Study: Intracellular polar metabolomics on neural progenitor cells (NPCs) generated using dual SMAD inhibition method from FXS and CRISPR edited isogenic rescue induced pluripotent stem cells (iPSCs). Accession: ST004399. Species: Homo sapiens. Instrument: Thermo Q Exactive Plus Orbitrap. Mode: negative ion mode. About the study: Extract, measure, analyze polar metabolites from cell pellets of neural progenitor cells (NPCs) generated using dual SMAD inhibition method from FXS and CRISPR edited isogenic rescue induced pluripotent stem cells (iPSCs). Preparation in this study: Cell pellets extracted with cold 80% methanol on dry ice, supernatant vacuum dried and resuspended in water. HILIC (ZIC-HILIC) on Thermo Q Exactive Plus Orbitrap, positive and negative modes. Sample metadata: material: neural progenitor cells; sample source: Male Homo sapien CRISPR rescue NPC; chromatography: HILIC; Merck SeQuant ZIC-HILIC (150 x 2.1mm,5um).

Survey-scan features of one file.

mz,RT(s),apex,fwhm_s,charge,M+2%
139.050,579,2.6e5,16,-,-
221.060,579,2.6e5,10,1,4
166.061,579,2.5e5,7,-,-
142.040,579,2.3e5,10,-,-
165.077,579,2.2e5,6,-,-
148.062,579,2.1e5,10,-,-
176.057,579,2.0e5,17,-,-
95.013,579,2.0e5,75,-,-
199.062,579,2.0e5,6,-,-
78.950,579,1.8e5,9,-,-
138.055,579,1.5e5,19,-,-
290.981,579,1.2e5,7,-,-
171.077,579,1.1e5,11,-,-
180.066,579,1.0e5,6,-,-
137.071,579,9.5e4,11,-,-
231.100,579,9.3e4,4,-,-
276.100,579,8.1e4,4,-,-
268.095,579,7.4e4,4,-,-
414.869,579,7.3e4,13,-,-
187.097,579,7.1e4,13,-,-
277.033,579,6.9e4,13,-,-
198.078,581,4.5e5,13,-,-
160.051,581,4.0e5,13,-,-
225.089,581,2.2e5,8,-,-
211.073,581,2.0e5,11,-,-
169.051,581,1.8e5,11,-,-
116.070,581,1.8e5,137,-,-
204.088,581,1.6e5,7,-,-
308.992,581,1.3e5,7,-,-
224.094,581,1.1e5,13,-,-
253.084,581,1.0e5,7,-,-
143.070,581,7.9e4,20,-,-
269.116,581,7.6e4,21,-,-
266.116,581,7.3e4,4,-,-
257.079,581,7.2e4,4,-,-
136.948,582,4.9e5,39,-,-
200.057,582,2.2e5,10,-,-
317.058,582,2.1e5,10,-,-
266.968,582,1.5e5,10,-,-
151.039,582,1.3e5,39,-,-
165.018,582,1.2e5,13,-,-
100.003,582,1.1e5,6,-,-
229.522,582,1.1e5,13,-,-
162.066,584,6.6e5,13,-,-
189.077,584,6.0e5,13,-,-
187.062,584,5.9e5,11,-,-
144.056,584,5.6e5,10,-,-
116.024,584,5.0e5,11,-,-
83.012,584,4.1e5,90,-,-
146.071,584,3.8e5,16,-,-
135.055,584,3.3e5,14,-,-
188.057,584,3.1e5,10,-,-
213.089,584,3.1e5,13,-,-
111.055,584,3.0e5,10,-,-
151.050,584,2.8e5,13,-,-
228.089,584,2.6e5,3,-,-
147.055,584,2.1e5,16,-,-
164.082,584,2.0e5,11,-,-
232.084,584,1.7e5,4,-,-
170.046,584,1.6e5,19,-,-
243.100,584,1.6e5,6,-,-
229.084,584,1.4e5,3,-,-
226.073,584,1.4e5,7,-,-
255.100,584,1.4e5,11,-,-
150.979,584,1.3e5,6,-,-
95.060,584,1.3e5,7,-,-
257.115,584,1.0e5,9,-,-
149.071,584,1.0e5,6,-,-
227.104,584,9.9e4,13,-,-
220.083,584,9.6e4,6,-,-
152.034,584,8.7e4,32,-,-
249.089,584,8.6e4,9,-,-
259.095,584,8.6e4,4,-,-
251.105,584,7.7e4,22,-,-
502.952,584,7.4e4,11,1,14
436.828,584,7.3e4,26,-,-
252.100,584,7.2e4,21,-,-
423.161,585,1.7e5,20,-,-
178.883,585,8.4e4,14,-,-
109.941,585,8.4e4,14,-,-
387.118,585,1.2e5,13,1,-
196.062,586,2.1e5,14,-,-
78.955,586,1.8e5,6,-,-
272.947,586,1.5e5,14,-,-
139.937,586,1.3e5,13,-,-
240.089,586,9.9e4,26,-,-
239.068,586,9.7e4,4,-,-
254.105,586,7.0e4,4,-,-
289.033,588,3.2e5,12,-,-
96.977,588,2.9e5,11,-,-
254.936,588,1.5e5,20,-,-
437.177,588,8.2e4,22,-,-
122.043,588,6.9e4,16,-,-
96.959,589,4.4e5,16,-,-
141.066,589,9.6e4,6,-,-
403.556,589,9.0e4,11,-,-
395.130,589,8.2e4,20,1,-
136.961,589,7.7e4,11,-,-
129.031,591,6.1e5,32,-,-
560.141,591,2.1e5,10,-,-
409.146,591,1.8e5,19,1,-
118.021,591,1.6e5,39,-,-
102.026,591,9.6e4,11,-,-
100.984,591,8.6e4,19,-,-
154.086,591,8.6e4,11,-,-
203.067,591,8.1e4,9,-,-
153.066,591,8.0e4,6,-,-
103.998,591,7.6e4,9,-,-
139.003,591,7.4e4,9,-,-
394.846,592,5.8e5,13,1,5
255.913,592,1.5e5,19,-,-
454.813,592,1.1e5,11,1,-
237.902,592,1.1e5,26,-,-
146.024,592,9.9e4,46,-,-
168.066,592,8.7e4,27,-,-
183.974,592,8.7e4,6,-,-
136.039,592,8.4e4,20,-,-
535.038,592,3.6e5,10,1,6
421.066,592,2.1e5,10,1,-
392.857,592,1.7e5,27,-,-
256.917,592,9.2e4,18,-,-
152.001,594,7.1e5,62,-,-
296.869,594,5.7e5,26,-,-
207.014,594,5.1e5,14,-,-
374.847,594,4.6e5,27,-,-
152.985,594,2.9e5,14,-,-
196.975,594,1.8e5,19,-,-
130.035,594,1.3e5,20,-,-
316.877,594,1.2e5,26,-,-
166.017,594,1.1e5,11,-,-
256.910,594,1.1e5,27,-,-
109.028,594,9.8e4,14,-,-
436.802,594,9.2e4,13,-,-
122.975,594,8.3e4,7,-,-
192.087,594,8.2e4,19,-,-
325.009,594,7.8e4,9,-,-
332.891,594,9.7e4,12,-,-
328.937,595,2.2e5,8,-,-
184.001,595,1.5e5,10,-,-
163.049,595,9.3e4,24,-,-
157.013,595,8.6e4,20,-,-
219.014,595,8.0e4,16,-,-
158.126,595,7.3e4,6,-,-
282.020,597,2.9e5,10,2,-
546.503,597,1.3e5,9,-,-
93.008,598,6.8e5,6,-,-
134.071,598,2.4e5,6,-,-
119.060,598,1.7e5,11,-,-
155.035,598,1.4e5,4,-,-
176.046,598,1.3e5,11,-,-
212.093,598,1.3e5,7,-,-
134.040,598,1.3e5,13,-,-
126.018,598,1.3e5,6,-,-
158.071,598,1.2e5,11,-,-
723.913,598,1.2e5,14,-,-
199.062,598,1.1e5,11,-,-
154.050,598,1.1e5,32,-,-
223.073,598,1.0e5,9,-,-
141.066,598,9.7e4,10,-,-
267.100,598,9.6e4,11,-,-
222.078,598,7.1e4,19,-,-
264.474,598,3.4e5,13,-,-
643.026,598,2.0e5,10,1,-
74.992,599,6.7e5,26,-,-
516.973,600,7.5e5,9,2,-
392.903,600,3.5e5,11,1,12
547.966,600,2.8e5,13,-,-
403.999,600,2.3e5,13,-,-
323.029,600,1.9e5,14,-,-
565.011,600,1.2e5,11,-,-
576.946,600,1.1e5,12,2,-
90.970,601,5.5e5,65,-,-
573.963,601,2.3e5,10,1,17
159.541,601,1.7e5,11,-,-
272.000,601,1.7e5,10,-,-
114.026,601,1.5e5,85,-,-
76.990,601,1.2e5,20,-,-
75.993,601,1.0e5,16,-,-
211.001,601,8.1e4,7,-,-
565.955,601,1.9e5,14,1,-
254.078,601,1.0e5,11,-,-
561.946,601,8.2e4,11,-,-
583.965,601,7.5e4,16,-,-
133.050,602,6.5e5,9,-,-
462.060,602,3.3e5,11,1,-
181.536,602,2.0e5,11,-,-
289.115,602,1.9e5,9,-,-
189.051,602,1.7e5,14,-,-
134.041,602,1.7e5,13,-,-
528.459,602,1.7e5,9,1,-
312.464,602,1.5e5,13,-,-
386.064,602,1.4e5,13,-,-
317.099,602,1.4e5,8,-,-
549.940,602,1.1e5,13,1,-
543.935,602,1.1e5,13,-,-
171.077,602,1.0e5,11,-,-
162.030,602,1.0e5,6,-,-
871.077,602,9.0e4,6,-,-
386.051,602,8.7e4,10,1,-
136.039,602,8.4e4,10,-,-
191.093,602,8.3e4,6,-,-
446.020,602,2.2e5,7,2,-
505.949,602,1.8e5,14,-,-
320.092,602,7.7e4,10,-,-
404.999,602,7.1e4,14,-,-
504.016,604,2.6e5,11,1,55
90.985,604,1.7e5,13,-,-
131.044,604,8.4e4,11,-,-
528.045,604,1.5e5,12,1,42
536.069,605,2.0e5,10,1,-
103.002,605,1.8e5,7,-,-
346.056,605,1.2e5,20,-,-
166.017,605,1.0e5,6,-,-
150.055,605,8.3e4,6,-,-
262.963,606,7.1e5,19,-,-
209.056,606,2.4e5,21,-,-
314.969,606,1.4e5,7,-,-
319.044,606,1.3e5,27,-,-
550.075,606,1.2e5,10,-,-
301.050,606,1.1e5,17,1,-
308.978,606,9.5e4,10,-,-
375.846,606,8.9e4,24,-,-
165.018,606,8.4e4,13,-,-
154.086,606,7.0e4,6,-,-
296.959,607,2.0e5,7,-,-
332.980,607,1.3e5,9,-,-
267.066,608,8.0e4,65,-,-
434.813,608,1.2e5,41,-,-
342.929,608,1.0e5,10,-,-
108.019,609,7.1e5,7,-,-
90.008,609,6.8e5,14,-,-
81.044,609,6.2e5,16,-,-
124.050,609,5.9e5,7,-,-
82.040,609,5.7e5,7,-,-
110.035,609,4.6e5,7,-,-
177.077,609,3.4e5,9,-,-
114.018,609,2.9e5,10,-,-
158.046,609,2.7e5,11,-,-
173.082,609,2.7e5,11,-,-
94.003,609,2.6e5,7,-,-
150.030,609,2.5e5,6,-,-
138.066,609,2.3e5,11,-,-
113.034,609,2.2e5,7,-,-
166.061,609,2.0e5,7,-,-
123.019,609,2.0e5,7,-,-
108.055,609,2.0e5,10,-,-
315.879,609,1.9e5,26,-,-
111.055,609,1.8e5,11,-,-
141.066,609,1.1e5,13,-,-
103.998,609,1.1e5,13,-,-
742.069,609,1.1e5,9,-,-
241.012,609,1.1e5,21,-,-
177.041,609,1.0e5,10,-,-
153.030,609,9.2e4,10,-,-
149.071,609,8.3e4,7,-,-
357.000,610,8.9e4,10,-,-
232.084,610,7.5e4,6,-,-
416.966,610,7.0e4,9,-,-
259.022,611,7.7e5,11,1,4
186.078,611,7.3e5,7,-,-
175.062,611,6.7e5,10,-,-
147.067,611,6.3e5,10,-,-
105.045,611,6.1e5,16,-,-
150.066,611,6.0e5,13,-,-
95.024,611,4.8e5,7,-,-
172.062,611,4.8e5,10,-,-
149.046,611,4.6e5,7,-,-
189.077,611,4.2e5,16,-,-
160.051,611,4.2e5,7,-,-
198.078,611,4.2e5,7,-,-
162.066,611,4.1e5,10,-,-
119.024,611,3.8e5,7,-,-
173.046,611,3.8e5,19,-,-
187.062,611,3.7e5,11,-,-
146.071,611,3.5e5,10,-,-
144.056,611,3.3e5,21,-,-
146.035,611,3.3e5,13,-,-
133.040,611,3.3e5,21,-,-
116.024,611,3.1e5,10,-,-
188.057,611,2.9e5,6,-,-
164.046,611,2.9e5,7,-,-
184.062,611,2.7e5,14,-,-
147.030,611,2.6e5,6,-,-
152.045,611,2.6e5,7,-,-
225.089,611,2.5e5,4,-,-
201.077,611,2.5e5,11,-,-
210.078,611,2.4e5,16,-,-
120.019,611,2.3e5,13,-,-
97.039,611,2.3e5,11,-,-
96.055,611,2.2e5,10,-,-
185.082,611,2.1e5,7,-,-
138.030,611,2.1e5,4,-,-
156.056,611,2.0e5,13,-,-
212.093,611,1.9e5,4,-,-
183.067,611,1.9e5,21,-,-
134.071,611,1.9e5,11,-,-
119.060,611,1.9e5,7,-,-
200.057,611,1.8e5,20,-,-
200.093,611,1.7e5,11,-,-
228.089,611,1.7e5,4,-,-
191.057,611,1.6e5,21,-,-
135.066,611,1.6e5,4,-,-
229.084,611,1.5e5,5,-,-
142.040,611,1.5e5,11,-,-
239.105,611,1.5e5,4,-,-
169.051,611,1.5e5,19,-,-
94.992,611,1.4e5,30,-,-
243.100,611,1.3e5,4,-,-
182.046,611,1.3e5,7,-,-
135.019,611,1.3e5,6,-,-
255.100,611,1.2e5,5,-,-
230.104,611,1.2e5,4,-,-
104.024,611,1.1e5,6,-,-
170.046,611,1.0e5,20,-,-
155.045,611,9.6e4,26,-,-
181.050,611,9.4e4,13,-,-
224.094,611,8.6e4,4,-,-
240.089,611,8.3e4,19,-,-
227.068,611,8.0e4,6,-,-
139.003,611,7.6e4,14,-,-
251.105,611,7.6e4,6,-,-
267.100,611,7.3e4,7,-,-
221.067,611,7.3e4,3,-,-
95.060,611,7.3e4,7,-,-
337.000,611,7.2e4,10,-,-
425.006,612,2.4e5,9,-,-
563.114,612,2.2e5,9,1,-
324.919,612,1.8e5,17,-,-
303.069,612,1.3e5,10,-,-
231.014,612,6.9e4,11,-,-
402.896,612,8.3e4,20,-,-
607.175,614,2.9e5,9,-,-
502.984,614,2.7e5,13,1,-
513.022,614,1.5e5,9,-,-
601.244,614,1.1e5,13,-,-
459.066,614,9.6e4,10,-,-
467.047,614,9.6e4,13,-,-
100.984,614,8.6e4,9,-,-
557.015,614,7.3e4,13,-,-
479.038,614,7.3e4,11,-,-
306.908,614,3.1e5,14,-,-
629.275,614,2.6e5,13,1,-
520.994,614,1.6e5,13,1,-
345.040,614,1.6e5,11,1,-
425.081,614,1.1e5,11,1,-
226.035,614,7.6e4,13,-,-
146.045,615,5.0e5,29,-,-
96.008,615,3.8e5,22,-,-
539.005,615,1.8e5,13,-,-
103.002,615,1.5e5,27,-,-
363.050,615,1.4e5,13,-,-
381.061,615,1.1e5,11,-,-
643.291,615,1.0e5,13,1,-
154.974,615,9.5e4,6,-,-
164.950,615,9.3e4,12,-,-
153.055,615,7.8e4,7,-,-
227.940,615,7.4e4,16,-,-
131.044,615,7.2e4,9,-,-
370.979,615,1.4e5,10,-,-
608.178,615,8.2e4,9,-,-
248.973,617,2.8e5,62,-,-
615.260,617,2.8e5,13,1,-
162.955,617,1.8e5,17,-,-
384.886,617,1.1e5,14,-,-
152.034,617,8.7e4,32,-,-
232.028,617,9.7e4,36,-,-
340.940,618,4.3e5,18,-,-
421.066,618,2.7e5,14,-,-
304.919,618,1.8e5,13,-,-
366.937,618,8.5e4,19,-,-
157.030,618,6.9e4,6,-,-
156.066,618,6.8e4,6,-,-
230.068,618,1.5e5,30,1,-
87.007,619,7.1e5,33,-,-
122.975,619,1.0e5,14,-,-
134.051,619,9.6e4,7,-,-
253.084,619,7.6e4,9,-,-
275.089,619,6.9e4,12,-,-
252.983,621,2.0e5,11,-,-
216.928,621,1.4e5,37,-,-
418.918,621,1.2e5,16,-,-
174.040,621,9.9e4,43,-,-
181.050,621,9.6e4,26,-,-
330.960,622,9.1e4,12,-,-
125.043,622,8.1e4,36,-,-
251.986,622,6.8e4,12,-,-
440.133,624,2.7e5,10,-,-
139.937,624,1.3e5,24,-,-
109.941,624,9.7e4,29,-,-
165.018,624,8.0e4,14,-,-
402.011,624,7.4e4,14,-,-
356.862,624,7.4e4,26,-,-
475.061,624,7.1e4,10,-,-
236.910,625,2.7e5,21,-,-
371.538,625,1.3e5,11,-,-
486.856,625,1.4e5,19,-,-
236.988,627,1.3e5,32,-,-
110.043,627,8.7e4,9,-,-
126.018,627,7.9e4,12,-,-
393.072,627,3.6e5,10,1,-
